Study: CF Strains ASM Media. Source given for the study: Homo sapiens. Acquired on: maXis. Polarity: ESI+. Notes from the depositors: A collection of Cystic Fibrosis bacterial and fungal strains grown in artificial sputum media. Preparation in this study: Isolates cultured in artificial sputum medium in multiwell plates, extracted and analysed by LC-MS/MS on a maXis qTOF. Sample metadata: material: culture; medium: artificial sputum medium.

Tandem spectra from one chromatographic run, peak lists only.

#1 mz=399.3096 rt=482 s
strong (> 30 %): 399.309 | medium (10–30 %): 125.001,173.077,184.075,264.272,282.145,297.298,307.244,315.159 | weak (≤ 10 %): 234.067

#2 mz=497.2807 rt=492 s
strong (> 30 %): 497.274 | medium (10–30 %): 89.061,132.990,177.123,184.078,291.080,308.249,435.292,441.217,442.218

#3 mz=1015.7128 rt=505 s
strong (> 30 %): 685.432,686.444 | medium (10–30 %): 351.220,353.274,563.457,614.983,650.268,666.471,852.424,1011.660

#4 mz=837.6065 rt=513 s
strong (> 30 %): 184.074 | medium (10–30 %): 185.080,837.598 | weak (≤ 10 %): 86.098,153.063,184.103,265.253,293.227,579.544,801.596

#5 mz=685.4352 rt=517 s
strong (> 30 %): 685.429 | medium (10–30 %): 184.070,271.152,329.252,333.239,441.226,511.408,587.508,589.423,682.438

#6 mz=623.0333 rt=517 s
strong (> 30 %): 477.993,540.006,623.032 | medium (10–30 %): 269.940,331.951,415.973,455.982,457.976,475.993,558.016

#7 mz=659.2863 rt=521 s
strong (> 30 %): 659.281 | medium (10–30 %): 165.090,227.133,439.195,475.990,495.262,534.268,547.220,551.332,585.928

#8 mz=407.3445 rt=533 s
strong (> 30 %): 184.073,407.344 | medium (10–30 %): 250.183,264.271 | weak (≤ 10 %): 97.103,120.089,125.002,217.038,282.322,405.815

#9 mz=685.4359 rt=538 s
strong (> 30 %): 685.437 | medium (10–30 %): 184.075 | weak (≤ 10 %): 214.233,294.259,424.203,440.216,496.276,609.392,609.429,609.502

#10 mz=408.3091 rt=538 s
strong (> 30 %): 109.091,136.080,178.118,182.083,184.077,195.092,248.215,250.181,266.170,332.332

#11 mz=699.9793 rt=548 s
strong (> 30 %): 184.075 | medium (10–30 %): 117.091,185.089,273.189,605.548,609.268,699.984 | weak (≤ 10 %): 157.103,177.112,603.521

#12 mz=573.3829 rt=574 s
strong (> 30 %): 347.136,403.206,459.269,515.330,537.312 | medium (10–30 %): 116.018,404.214,460.266,485.330,516.342

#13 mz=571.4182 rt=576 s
strong (> 30 %): 571.414 | medium (10–30 %): 101.080,149.173,227.115,287.154,311.294,344.188,460.258,543.252,559.801

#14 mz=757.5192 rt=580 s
strong (> 30 %): 184.075 | medium (10–30 %): 117.090 | weak (≤ 10 %): 175.133,185.076,186.124,215.143,242.279,341.314,389.249,754.539

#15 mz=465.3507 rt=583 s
strong (> 30 %): 377.298,405.289 | medium (10–30 %): 84.088,124.120,155.146,326.358,377.372,379.301,406.297,423.301

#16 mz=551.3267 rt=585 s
strong (> 30 %): 264.270,551.327 | medium (10–30 %): 142.939 | weak (≤ 10 %): 181.086,213.117,235.129,252.279,282.277,284.296,504.521

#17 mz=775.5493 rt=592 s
strong (> 30 %): 131.035,175.135,184.076,233.174,756.556 | medium (10–30 %): 117.093,186.127,215.139,244.168,757.552

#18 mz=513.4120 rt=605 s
strong (> 30 %): 513.414 | medium (10–30 %): 127.116,184.111,228.234,283.261,295.181,331.138,471.828 | weak (≤ 10 %): 259.134,408.800

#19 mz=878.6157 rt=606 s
strong (> 30 %): 264.272,518.498,536.502 | medium (10–30 %): 207.133,253.271,282.276,519.502,537.514,698.542,860.599

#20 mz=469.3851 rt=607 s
strong (> 30 %): 469.388 | medium (10–30 %): 120.039,121.091,152.030,163.074,195.097,244.065,280.864,284.688,312.307

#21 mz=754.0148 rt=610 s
strong (> 30 %): 87.045,145.092,184.074,200.123,203.129,261.169 | medium (10–30 %): 233.172,241.194,287.179,714.445

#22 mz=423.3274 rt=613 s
strong (> 30 %): 423.328 | medium (10–30 %): 156.103,407.291 | weak (≤ 10 %): 137.098,207.210,242.282,287.931,332.332,391.255,408.299

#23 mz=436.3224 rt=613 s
strong (> 30 %): 436.323 | medium (10–30 %): 148.925,179.000,211.993,317.715,350.304,380.246,406.276,421.362,430.032

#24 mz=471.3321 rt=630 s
strong (> 30 %): 471.331 | medium (10–30 %): 107.051,120.082,245.153,247.130,278.872,305.119,311.159,454.376,469.310

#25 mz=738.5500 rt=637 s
strong (> 30 %): 184.074,738.551 | medium (10–30 %): 599.502,735.445,735.483,736.449 | weak (≤ 10 %): 210.044,295.174,537.343,617.500

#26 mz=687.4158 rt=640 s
strong (> 30 %): 687.416 | medium (10–30 %): 85.068,94.067,115.076,117.096,221.143,389.255,549.488,617.509,685.432

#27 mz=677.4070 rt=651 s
strong (> 30 %): 549.311,605.372,661.432,677.409 | medium (10–30 %): 493.242,550.313,551.329,563.487,566.357,605.420

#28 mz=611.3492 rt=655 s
strong (> 30 %): 115.089,313.181,553.391,609.343 | medium (10–30 %): 263.199,310.319,314.187,323.279,324.255,554.396

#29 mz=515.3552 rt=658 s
strong (> 30 %): 515.351 | medium (10–30 %): 173.137,186.193,242.855,284.269,312.145,345.332,469.310 | weak (≤ 10 %): 257.275,302.230

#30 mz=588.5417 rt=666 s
strong (> 30 %): 112.114,119.091,174.075,216.930,336.261,351.231,471.841,570.580,579.456,586.577

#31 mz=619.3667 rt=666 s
strong (> 30 %): 221.137,264.269,290.924,477.987,491.304,540.010,540.994,616.579,617.577,619.368

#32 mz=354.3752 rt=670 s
strong (> 30 %): 354.374 | medium (10–30 %): 88.077,102.094,130.076,158.154,161.014,184.087,270.279,284.296,324.337

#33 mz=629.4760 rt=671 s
strong (> 30 %): 629.475 | medium (10–30 %): 93.069,95.088,157.128,223.060,225.883,375.236,385.248,533.984,586.415

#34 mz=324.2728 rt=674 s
strong (> 30 %): 324.272 | medium (10–30 %): 99.015,112.022,113.031,179.131 | weak (≤ 10 %): 83.081,146.033,159.070,210.143,255.204

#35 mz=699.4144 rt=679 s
strong (> 30 %): 184.074,699.416 | medium (10–30 %): 80.948,91.051,119.085,149.132,255.172,516.329,629.473,631.514

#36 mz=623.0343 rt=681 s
strong (> 30 %): 540.008,620.385,623.029 | medium (10–30 %): 262.256,291.944,333.958,558.005,609.916,620.913,621.356

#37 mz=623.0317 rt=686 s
strong (> 30 %): 264.271,283.288,620.373,623.031 | medium (10–30 %): 82.947,157.125,388.979,445.269,456.394,607.409

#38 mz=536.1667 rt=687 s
strong (> 30 %): 262.254,281.053,282.279,299.064,299.305,415.042 | medium (10–30 %): 167.056,282.054,300.060,453.800

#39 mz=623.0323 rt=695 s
strong (> 30 %): 264.268,393.980,476.001,477.991,540.007,551.335,558.014,619.358,620.369,623.037

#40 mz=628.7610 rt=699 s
strong (> 30 %): 97.115,186.126,233.177,248.159,284.189,313.273,411.006,457.308,575.511,626.560

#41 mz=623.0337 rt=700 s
strong (> 30 %): 186.123,264.266,393.978,477.993,540.004,619.370,621.367,623.034 | medium (10–30 %): 117.092,621.472

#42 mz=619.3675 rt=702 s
strong (> 30 %): 175.135,540.004,574.381,616.601,617.415,619.371 | medium (10–30 %): 253.125,284.263,386.986,391.272

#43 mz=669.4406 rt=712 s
strong (> 30 %): 669.439 | medium (10–30 %): 95.088,281.251,311.301,336.360,341.307,376.284,507.415,666.645,667.618

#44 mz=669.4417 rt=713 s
strong (> 30 %): 311.295,669.440 | medium (10–30 %): 83.059,87.049,177.099,242.124,261.177,353.335,403.141,474.331

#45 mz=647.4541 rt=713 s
strong (> 30 %): 535.342,591.399,608.421 | medium (10–30 %): 227.127,264.270,282.279,301.229,536.341,644.560,645.586

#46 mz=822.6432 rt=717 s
strong (> 30 %): 822.642 | medium (10–30 %): 177.118,186.126,260.166,282.276,360.316,534.229,646.607,651.420,820.541

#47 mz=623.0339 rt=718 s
strong (> 30 %): 311.942,475.315,477.992,540.020,620.376,623.036 | medium (10–30 %): 204.987,211.201,300.281,413.984

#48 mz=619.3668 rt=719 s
strong (> 30 %): 619.369 | medium (10–30 %): 180.987,226.966,314.990,333.943,371.974,477.991,495.990,540.010,617.600

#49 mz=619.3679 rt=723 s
strong (> 30 %): 274.943,311.007,393.965,438.134,455.991,540.004,558.021,573.355,616.430,619.359

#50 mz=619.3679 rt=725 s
strong (> 30 %): 540.008,619.368 | medium (10–30 %): 204.978,221.146,395.965,415.967,478.000,541.017,558.012,573.368

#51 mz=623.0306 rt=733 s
strong (> 30 %): 101.072,157.133,245.932,290.043,456.010,540.005,574.367,619.361,620.352,623.035

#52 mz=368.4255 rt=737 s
strong (> 30 %): 368.429 | medium (10–30 %): 137.130,175.068,324.328 | weak (≤ 10 %): 146.024,188.070,191.183,216.919,263.147,282.282

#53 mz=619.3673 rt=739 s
strong (> 30 %): 619.367 | medium (10–30 %): 156.138,320.364,389.265,456.004,540.021,562.396,574.424,617.464,617.512

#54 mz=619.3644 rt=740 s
strong (> 30 %): 283.271,527.166,540.014,607.654,619.371 | medium (10–30 %): 95.896,284.259,290.927,419.235,616.579

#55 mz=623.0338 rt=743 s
strong (> 30 %): 620.372,621.365,623.028 | medium (10–30 %): 87.047,157.136,285.105,353.347,498.961,582.965,619.513

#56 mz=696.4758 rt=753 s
strong (> 30 %): 461.163,560.501,561.507,694.628 | medium (10–30 %): 89.063,216.924,234.180,236.100,481.244,562.519

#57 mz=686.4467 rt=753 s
strong (> 30 %): 560.498,561.502 | medium (10–30 %): 131.071,132.102,233.174,242.285,274.271,460.293,492.768,684.581

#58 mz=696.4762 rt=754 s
strong (> 30 %): 560.504,561.501 | medium (10–30 %): 145.091,562.504,693.460,694.630 | weak (≤ 10 %): 215.145,233.179,261.179,473.479

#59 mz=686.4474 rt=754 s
strong (> 30 %): 560.501,561.502 | medium (10–30 %): 133.088,203.144,213.007,247.121,268.960,503.406,617.499,619.526

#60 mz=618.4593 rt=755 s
strong (> 30 %): 560.503,561.505 | medium (10–30 %): 80.948,331.948,382.366,477.994,540.010,562.500,615.572,616.593
